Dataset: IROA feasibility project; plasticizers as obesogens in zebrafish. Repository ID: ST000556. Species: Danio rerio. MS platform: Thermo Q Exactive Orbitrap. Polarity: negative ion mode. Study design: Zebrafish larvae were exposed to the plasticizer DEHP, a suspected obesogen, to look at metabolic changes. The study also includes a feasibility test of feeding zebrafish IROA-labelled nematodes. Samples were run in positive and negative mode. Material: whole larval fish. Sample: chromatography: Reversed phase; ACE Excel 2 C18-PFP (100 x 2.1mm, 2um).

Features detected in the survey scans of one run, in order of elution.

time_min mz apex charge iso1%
17.03 209.057 1.2e5 - -
17.03 160.052 1.2e5 - -
17.03 120.032 1.2e5 - -
17.03 172.027 1.2e5 - -
17.03 195.042 1.2e5 - -
17.03 135.020 1.2e5 - -
17.03 183.067 1.1e5 - -
17.03 185.047 1.1e5 - -
17.03 198.078 1.0e5 - -
17.03 198.042 1.0e5 - -
17.03 169.028 9.9e4 - -
17.03 172.039 9.9e4 - -
17.03 183.031 9.4e4 - -
17.03 151.026 9.2e4 - -
17.03 167.024 8.8e4 - -
17.03 164.046 8.7e4 - -
17.03 162.055 8.6e4 - -
17.03 184.026 8.5e4 - -
17.03 169.015 8.0e4 - -
17.03 162.043 8.0e4 - -
17.03 152.013 7.6e4 - -
17.03 207.042 7.5e4 - -
17.03 223.073 7.5e4 - -
17.03 148.015 7.3e4 - -
17.03 173.035 7.3e4 - -
17.03 173.059 7.1e4 - -
17.03 195.055 7.0e4 - -
17.03 162.031 6.9e4 - -
17.03 193.027 6.5e4 - -
17.03 175.026 6.4e4 - -
17.03 113.035 6.3e4 - -
17.03 197.047 6.3e4 - -
17.03 187.062 6.1e4 - -
17.03 182.035 6.1e4 - -
17.03 148.027 5.9e4 - -
17.03 215.069 5.5e4 - -
17.03 186.054 5.4e4 - -
17.03 202.073 5.3e4 - -
17.03 185.034 5.1e4 - -
17.03 220.063 5.0e4 - -
17.03 109.016 4.9e4 - -
17.03 160.015 4.8e4 - -
17.03 224.069 4.8e4 - -
17.03 210.079 4.5e4 - -
17.03 196.038 4.5e4 - -
17.03 163.039 4.3e4 - -
17.03 212.058 4.3e4 - -
17.03 191.057 4.1e4 - -
17.03 214.073 3.8e4 - -
17.03 227.069 3.7e4 - -
17.03 199.037 3.7e4 - -
17.03 201.066 3.7e4 - -
17.03 171.019 3.6e4 - -
17.03 239.069 3.6e4 - -
17.03 210.053 3.6e4 - -
17.03 162.068 3.5e4 - -
17.03 176.046 3.3e4 - -
17.03 212.069 3.3e4 - -
17.03 198.054 3.2e4 - -
17.03 208.038 3.1e4 - -
17.03 175.038 2.9e4 - -
17.03 233.058 2.8e4 - -
17.03 229.084 2.5e4 - -
17.03 171.067 1.9e5 1 8
17.03 94.041 1.4e5 - -
17.03 97.040 1.4e5 - -
17.03 80.025 1.3e5 - -
17.03 171.043 1.2e5 - -
17.03 77.014 1.1e5 - -
17.03 96.009 8.6e4 - -
17.03 184.051 8.0e4 - -
17.03 123.007 6.4e4 - -
17.03 79.006 5.5e4 - -
17.03 197.071 5.2e4 - -
17.03 174.055 5.2e4 - -
17.03 208.051 5.1e4 - -
17.03 94.029 4.5e4 - -
17.03 98.024 3.5e4 - -
17.03 78.009 2.7e4 - -
17.03 237.089 2.6e4 - -
17.03 125.023 2.6e4 - -
17.03 234.054 2.5e4 - -
17.03 203.058 2.5e4 - -
17.03 135.044 1.9e5 - -
17.03 173.071 9.1e4 - -
17.03 236.069 4.6e4 - -
17.03 136.028 4.1e4 - -
17.03 190.073 4.0e4 - -
17.04 171.056 1.7e5 - -
17.04 186.078 1.5e5 - -
17.04 146.060 8.7e4 - -
17.04 185.071 7.7e4 - -
17.04 164.034 6.3e4 - -
17.04 173.083 3.7e4 - -
17.04 235.074 3.2e4 - -
17.04 98.012 9.8e4 - -
17.04 210.066 5.8e4 - -
17.04 81.045 5.6e4 - -
17.04 100.023 3.2e4 - -
17.04 140.013 1.9e5 - -
17.04 96.032 1.8e5 - -
17.04 194.047 1.7e5 - -
17.04 156.057 1.5e5 - -
17.04 179.036 1.5e5 - -
17.04 153.033 1.4e5 - -
17.04 126.010 1.3e5 - -
17.04 170.036 1.3e5 - -
17.04 192.032 1.2e5 - -
17.04 138.010 1.2e5 - -
17.04 166.041 1.1e5 - -
17.04 153.020 1.1e5 - -
17.04 115.018 1.1e5 - -
17.04 208.063 1.0e5 - -
17.04 193.039 9.8e4 - -
17.04 206.047 9.6e4 - -
17.04 172.052 8.9e4 - -
17.04 181.027 8.9e4 - -
17.04 181.040 8.4e4 - -
17.04 139.030 8.0e4 - -
17.04 108.949 7.8e4 - -
17.04 168.056 7.6e4 - -
17.04 152.025 7.5e4 - -
17.04 179.023 7.5e4 - -
17.04 193.051 7.4e4 - -
17.04 76.006 6.7e4 - -
17.04 168.021 6.5e4 - -
17.04 101.014 6.4e4 - -
17.04 191.036 6.4e4 - -
17.04 180.045 6.4e4 - -
17.04 194.035 6.4e4 - -
17.04 178.029 6.3e4 - -
17.04 152.939 6.2e4 - -
17.04 164.026 5.7e4 - -
17.04 166.028 5.5e4 - -
17.04 195.068 4.7e4 - -
17.04 196.038 4.5e4 - -
17.04 190.016 4.4e4 - -
17.04 207.055 4.3e4 - -
17.04 195.031 4.3e4 - -
17.04 192.044 3.7e4 - -
17.04 219.043 3.6e4 - -
17.04 180.019 3.5e4 - -
17.04 222.078 3.1e4 - -
17.04 209.070 3.1e4 - -
17.04 211.063 2.9e4 - -
17.04 204.031 2.7e4 - -
17.04 205.027 2.6e4 - -
17.05 112.007 8.4e4 - -
17.05 182.060 5.2e4 - -
17.05 121.024 1.2e5 - -
17.05 123.044 8.2e4 - -
17.06 160.070 3.0e4 - -
17.07 84.009 5.5e4 - -
17.07 96.032 1.3e5 - -
17.07 93.045 7.0e4 - -
17.07 83.103 2.6e4 - -
17.09 112.015 3.2e4 - -
17.10 80.974 2.9e4 - -
17.10 85.004 1.1e5 - -
17.10 87.019 7.5e4 - -
17.10 96.032 7.4e4 - -
17.14 115.051 3.0e4 - -
17.17 93.009 5.3e4 - -
